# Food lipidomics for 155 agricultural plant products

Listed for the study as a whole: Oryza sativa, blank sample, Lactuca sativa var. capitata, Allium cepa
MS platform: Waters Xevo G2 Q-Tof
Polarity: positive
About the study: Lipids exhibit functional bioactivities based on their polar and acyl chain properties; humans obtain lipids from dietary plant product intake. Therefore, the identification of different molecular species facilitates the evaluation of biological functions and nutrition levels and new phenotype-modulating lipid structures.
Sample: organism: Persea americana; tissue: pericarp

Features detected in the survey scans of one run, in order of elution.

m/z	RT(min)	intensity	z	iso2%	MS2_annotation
233.0634	0.24	2.8e4	-	-
867.2116	0.24	2.2e4	-	-
121.0653	0.24	1.1e4	1	-
154.0863	0.24	6.5e3	-	-
137.0603	0.24	5.5e3	-	-
1155.2755	0.24	4.2e3	1	-
330.1702	0.24	3.4e3	-	-
869.2188	0.24	3.0e3	1	-
291.0855	0.27	1.0e5	1	-
579.1487	0.27	9.1e4	1	9
524.2476	0.27	1.1e4	-	-
138.0911	0.27	7.8e3	-	-
170.0817	0.27	7.0e3	-	-
311.0538	0.27	6.8e3	-	-
118.0868	0.27	6.4e3	-	-
224.1287	0.27	6.3e3	-	-
401.1560	0.27	5.3e3	-	-
584.2722	0.27	4.7e3	-	-
219.1017	0.27	4.4e3	-	-
139.0389	0.27	4.4e3	-	-
228.1084	0.27	4.3e3	-	-
577.1350	0.27	4.1e3	1	-
303.0492	0.27	4.0e3	-	-
130.1582	0.27	3.8e3	-	-
345.1688	0.27	3.5e3	-	-
177.0543	0.27	3.1e3	-	-
223.0601	0.31	4.7e4	-	-
289.0698	0.31	2.4e4	1	-
193.0500	0.31	5.6e3	-	-
265.1032	0.31	2.9e3	-	-
247.1324	0.33	1.2e4	1	-
195.1384	0.33	6.4e3	1	-
202.0439	0.33	6.4e3	-	-
265.1435	0.33	4.2e3	-	-
209.1542	0.33	3.1e3	-	-
303.2176	0.35	9.1e3	1	-
233.0811	0.37	3.9e3	-	-
285.2058	0.38	8.9e3	1	-
267.1950	0.39	3.3e3	-	-
319.2258	0.44	3.5e3	1	-
351.2142	0.45	3.2e3	1	-
293.2099	0.46	3.7e3	-	-
228.1961	0.47	6.2e3	1	-
335.2233	0.47	3.0e3	-	-
249.1847	0.47	3.6e3	-	-
309.2059	0.48	3.0e3	-	-
291.1957	0.50	3.2e3	-	-
321.2412	0.52	3.1e3	-	-
269.2103	0.52	4.1e3	-	-
173.1183	0.56	3.4e3	1	-
353.2304	0.57	3.0e3	-	-
323.2570	0.60	8.5e3	1	-
317.2118	0.61	3.0e3	-	-
466.2997	0.62	2.9e3	-	-
267.1921	0.65	3.9e3	-	-
311.2181	0.65	3.0e3	-	-
359.2190	0.67	1.1e4	1	-
337.2350	0.67	6.0e3	1	-
319.2261	0.68	1.0e5	1	4	C20H31O3+
368.2779	0.68	3.5e3	-	-
354.2638	0.68	3.3e3	-	-
251.1648	0.68	2.9e3	1	-
251.1630	0.70	3.7e3	1	-
303.2313	0.73	1.0e4	-	-
235.1697	0.73	6.0e3	1	-
217.1597	0.77	4.1e3	-	-
285.2210	0.79	2.9e3	-	-
435.2686	0.80	3.5e3	1	-
430.3149	0.82	5.7e3	1	7
267.1866	0.82	4.7e3	-	-
304.2479	0.84	1.4e5	1	3
251.2006	0.84	9.6e3	1	-
309.2040	0.84	8.6e3	1	-
233.1902	0.84	7.7e3	-	-
318.2627	0.84	4.2e3	1	-
313.2365	0.84	4.0e3	1	-
328.2477	0.84	2.7e3	-	-
321.2417	0.86	5.6e4	1	4
287.2217	0.86	4.1e4	1	-
595.4170	0.86	1.3e4	1	9
269.2122	0.86	8.2e3	-	-
446.3097	0.86	7.9e3	1	-
361.2345	0.86	5.9e3	-	-
253.1808	0.86	5.7e3	-	-
233.1548	0.86	5.1e3	-	-
301.2162	0.86	2.9e3	-	-
339.2507	0.88	3.0e3	-	-
285.2433	0.97	3.3e3	1	-
307.2255	0.98	8.4e3	1	-
267.2332	0.99	2.9e3	-	-
235.1708	1.00	4.5e3	-	-
221.1914	1.02	3.2e3	-	-
310.2390	1.03	4.1e3	1	-
296.2236	1.03	4.0e3	-	-
219.1762	1.04	7.8e3	1	-
255.1961	1.05	4.0e3	-	-
303.2329	1.07	7.8e3	1	-
319.2634	1.13	6.1e3	1	-
417.2617	1.13	3.7e3	1	-
377.2676	1.14	6.4e3	1	-
